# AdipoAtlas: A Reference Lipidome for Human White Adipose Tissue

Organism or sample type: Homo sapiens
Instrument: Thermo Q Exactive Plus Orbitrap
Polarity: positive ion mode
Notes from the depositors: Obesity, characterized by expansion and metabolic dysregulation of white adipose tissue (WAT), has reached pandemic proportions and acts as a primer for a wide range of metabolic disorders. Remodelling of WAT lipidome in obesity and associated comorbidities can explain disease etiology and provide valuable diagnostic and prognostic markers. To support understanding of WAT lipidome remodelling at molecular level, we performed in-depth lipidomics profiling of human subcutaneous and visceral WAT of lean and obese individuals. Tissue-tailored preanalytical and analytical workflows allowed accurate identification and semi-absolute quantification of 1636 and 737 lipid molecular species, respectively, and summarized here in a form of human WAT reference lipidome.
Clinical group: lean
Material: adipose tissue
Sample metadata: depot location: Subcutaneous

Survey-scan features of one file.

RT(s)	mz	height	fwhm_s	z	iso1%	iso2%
2984	103.956	6.1e7	2	-	-	-
2984	147.984	5.0e6	4	-	-	-
2984	121.966	1.5e7	5	-	-	-
2984	131.962	7.2e6	20	-	-	-
2984	133.960	3.4e6	9	1	4	-
2986	103.956	5.6e7	2	-	-	-
2986	166.011	6.4e6	8	-	-	-
2986	125.986	2.5e6	2	-	-	-
2987	103.956	5.6e7	2	-	-	-
2987	145.979	2.2e6	39	-	-	-
2988	199.189	1.8e6	49	1	9	-
2988	103.132	1.3e7	3	-	-	-
2989	105.954	2.7e7	7	-	-	-
2989	103.132	1.4e7	2	-	-	-
2989	216.085	1.0e7	3	-	-	-
2989	141.001	6.2e6	16	-	-	-
2989	166.011	5.3e6	4	-	-	-
2990	103.956	5.8e7	4	-	-	-
2990	123.965	7.0e6	9	-	-	-
2990	215.089	1.8e6	10	-	-	-
2990	121.966	1.4e7	7	-	-	-
2991	103.956	5.6e7	2	-	-	-
2992	103.132	1.3e7	4	-	-	-
2993	144.985	1.7e6	5	-	-	-
2994	105.954	2.6e7	5	-	-	-
2995	215.089	1.7e6	3	-	-	-
2996	118.087	3.0e6	58	-	-	-
2997	100.076	3.8e6	3	-	-	-
2997	166.011	5.3e6	17	-	-	-
2997	118.065	2.2e6	17	-	-	-
2998	103.956	5.1e7	3	-	-	-
2998	214.084	1.7e6	13	-	-	-
2998	105.954	2.5e7	6	-	-	-
2998	121.966	1.2e7	11	-	-	-
2999	103.956	5.3e7	5	-	-	-
3000	214.085	1.6e6	19	-	-	-
3002	158.027	1.8e7	6	-	-	-
3002	105.954	2.3e7	5	-	-	-
3002	118.087	3.0e6	5	-	-	-
3002	125.987	1.9e6	4	-	-	-
3003	103.956	5.2e7	4	-	-	-
3003	100.076	3.5e6	4	-	-	-
3003	215.089	1.7e6	2	-	-	-
3004	125.987	2.0e6	42	-	-	-
3005	147.984	4.1e6	4	-	-	-
3005	118.065	2.1e6	17	-	-	-
3006	103.956	4.8e7	4	-	-	-
3006	105.954	2.2e7	6	-	-	-
3006	146.980	8.9e7	8	-	-	-
3007	118.087	2.9e6	13	-	-	-
3008	158.027	1.9e7	4	-	-	-
3009	121.966	1.1e7	8	-	-	-
3009	215.089	1.8e6	7	-	-	-
3010	100.076	3.8e6	8	-	-	-
3010	123.965	5.4e6	3	-	-	-
3010	214.085	2.1e6	4	-	-	-
3010	144.979	1.6e6	2	-	-	-
3011	103.956	4.6e7	6	-	-	-
3011	216.086	1.1e7	32	-	-	-
3012	158.027	1.9e7	13	-	-	-
3012	105.954	2.0e7	2	-	-	-
3014	146.980	8.6e7	4	-	-	-
3014	123.965	5.1e6	3	-	-	-
3014	166.011	4.7e6	6	-	-	-
3015	141.001	6.2e6	63	-	-	-
3016	147.984	3.8e6	3	-	-	-
3016	105.954	2.0e7	8	-	-	-
3016	214.084	1.8e6	21	-	-	-
3017	146.980	8.1e7	4	1	5	-
3017	100.076	4.0e6	8	-	-	-
3018	103.956	4.5e7	4	-	-	-
3019	147.984	3.6e6	5	-	-	-
3019	199.189	1.9e6	35	-	-	-
3020	166.011	4.1e6	10	-	-	-
3023	146.980	7.9e7	4	-	-	-
3023	118.087	3.0e6	8	-	-	-
3023	105.954	1.8e7	5	-	-	-
3024	131.962	4.9e6	9	-	-	-
3026	123.965	4.5e6	3	-	-	-
3027	146.980	7.5e7	7	1	5	-
3027	103.132	1.4e7	5	-	-	-
3027	118.087	3.0e6	6	-	-	-
3027	123.965	4.5e6	5	-	-	-
3027	100.076	3.8e6	7	-	-	-
3028	103.956	3.9e7	6	-	-	-
3028	215.089	1.8e6	6	-	-	-
3029	214.095	1.9e6	168	1	9	-
3029	216.086	1.0e7	13	-	-	-
3030	146.980	6.7e7	3	-	-	-
3030	158.027	1.8e7	10	-	-	-
3030	100.076	3.6e6	2	-	-	-
3031	123.965	4.4e6	2	-	-	-
3031	105.954	1.5e7	4	-	-	-
3031	100.076	3.6e6	3	-	-	-
3033	123.965	4.5e6	8	-	-	-
3033	166.011	3.9e6	6	-	-	-
3033	118.065	2.2e6	22	-	-	-
3033	146.980	7.0e7	6	-	-	-
3034	158.027	1.7e7	3	-	-	-
3036	103.956	3.7e7	3	-	-	-
3036	158.027	1.7e7	2	-	-	-
3037	100.076	3.6e6	6	-	-	-
3038	146.980	6.7e7	5	-	-	-
3038	118.087	3.1e6	23	-	-	-
3039	216.086	9.4e6	4	-	-	-
3039	214.084	1.7e6	12	-	-	-
3040	100.076	3.6e6	12	-	-	-
3040	123.965	3.3e6	4	-	-	-
3041	158.027	2.0e7	11	-	-	-
3041	133.960	2.1e6	13	-	-	-
3042	103.956	3.6e7	5	-	-	-
3042	105.954	1.5e7	8	-	-	-
3043	214.084	1.7e6	6	-	-	-
3046	214.084	1.8e6	9	-	-	-
3047	146.980	6.4e7	9	-	-	-
3047	103.132	1.5e7	7	-	-	-
3047	121.966	8.0e6	7	-	-	-
3049	103.956	3.3e7	5	-	-	-
3051	103.956	3.2e7	6	-	-	-
3051	158.027	1.7e7	4	-	-	-
3052	216.086	1.0e7	6	-	-	-
3052	100.076	3.5e6	2	-	-	-
3053	103.956	3.2e7	3	-	-	-
3053	105.954	1.5e7	5	-	-	-
3053	100.076	4.1e6	14	-	-	-
3053	123.965	3.9e6	6	-	-	-
3054	214.085	1.6e6	7	-	-	-
3055	146.980	5.7e7	4	-	-	-
3056	133.960	1.8e6	8	-	-	-
3056	123.965	3.6e6	7	-	-	-
3057	158.027	1.7e7	7	-	-	-
3059	105.954	1.3e7	9	-	-	-
3059	198.185	1.3e7	257	-	-	-
3060	118.065	2.2e6	11	-	-	-
3060	103.132	1.3e7	4	-	-	-
3060	118.087	3.1e6	29	-	-	-
3061	131.962	3.4e6	4	-	-	-
3063	158.027	1.8e7	5	-	-	-
3063	216.086	1.0e7	24	-	-	-
3063	131.962	3.6e6	3	-	-	-
3063	214.085	1.8e6	11	-	-	-
3064	166.011	2.6e6	6	-	-	-
3064	215.089	1.7e6	13	-	-	-
3065	105.954	1.2e7	2	-	-	-
3065	103.956	2.8e7	3	-	-	-
3066	131.962	3.4e6	7	-	-	-
3066	146.980	5.3e7	5	1	5	-
3066	145.986	5.2e6	3	-	-	-
3068	103.956	2.8e7	4	-	-	-
3069	158.027	1.9e7	7	-	-	-
3069	105.954	1.3e7	10	-	-	-
3070	147.984	2.9e6	5	-	-	-
3070	118.065	2.2e6	20	-	-	-
3071	103.956	2.8e7	8	-	-	-
3071	100.076	3.7e6	21	-	-	-
3072	166.011	3.0e6	16	-	-	-
3073	123.965	3.4e6	8	-	-	-
3074	215.089	1.6e6	6	-	-	-
3074	214.084	1.7e6	16	-	-	-
3077	105.954	1.1e7	2	-	-	-
3077	146.980	4.9e7	3	-	-	-
3077	103.956	2.5e7	5	-	-	-
3079	121.966	6.4e6	11	-	-	-
3079	131.962	3.0e6	9	-	-	-
3080	103.956	2.6e7	4	-	-	-
3080	105.954	1.2e7	4	-	-	-
3081	123.965	3.2e6	5	-	-	-
3081	147.984	2.3e6	8	-	-	-
3082	214.085	1.7e6	7	-	-	-
3082	215.089	1.7e6	5	-	-	-
3083	146.980	4.9e7	4	-	-	-
3083	103.956	2.5e7	3	-	-	-
3083	103.132	1.4e7	3	-	-	-
3084	105.954	1.1e7	4	-	-	-
3085	215.089	1.6e6	4	-	-	-
3086	146.980	4.6e7	4	-	-	-
3087	121.966	6.0e6	4	-	-	-
3088	103.956	2.3e7	3	-	-	-
3089	158.027	1.7e7	2	1	8	-
3090	131.962	2.9e6	6	-	-	-
3091	216.086	1.0e7	18	-	-	-
3091	123.965	2.7e6	6	-	-	-
3091	214.085	1.9e6	12	-	-	-
3091	103.956	2.4e7	4	-	-	-
3091	105.954	1.1e7	5	-	-	-
3091	215.089	1.7e6	7	-	-	-
3092	144.982	9.6e7	7	-	-	-
3092	118.065	1.9e6	31	-	-	-
3093	100.076	3.7e6	2	-	-	-
3093	199.189	1.7e6	22	-	-	-
3094	103.956	2.4e7	4	-	-	-
3094	121.966	5.6e6	17	-	-	-
3094	131.962	2.8e6	6	-	-	-
3094	146.980	4.5e7	7	1	5	-
3095	103.956	2.3e7	3	-	-	-
3095	145.986	4.2e6	5	-	-	-
3095	123.965	3.0e6	7	-	-	-
3098	144.982	9.2e7	6	-	-	-
3098	100.076	3.7e6	7	-	-	-
3098	103.956	2.2e7	5	-	-	-
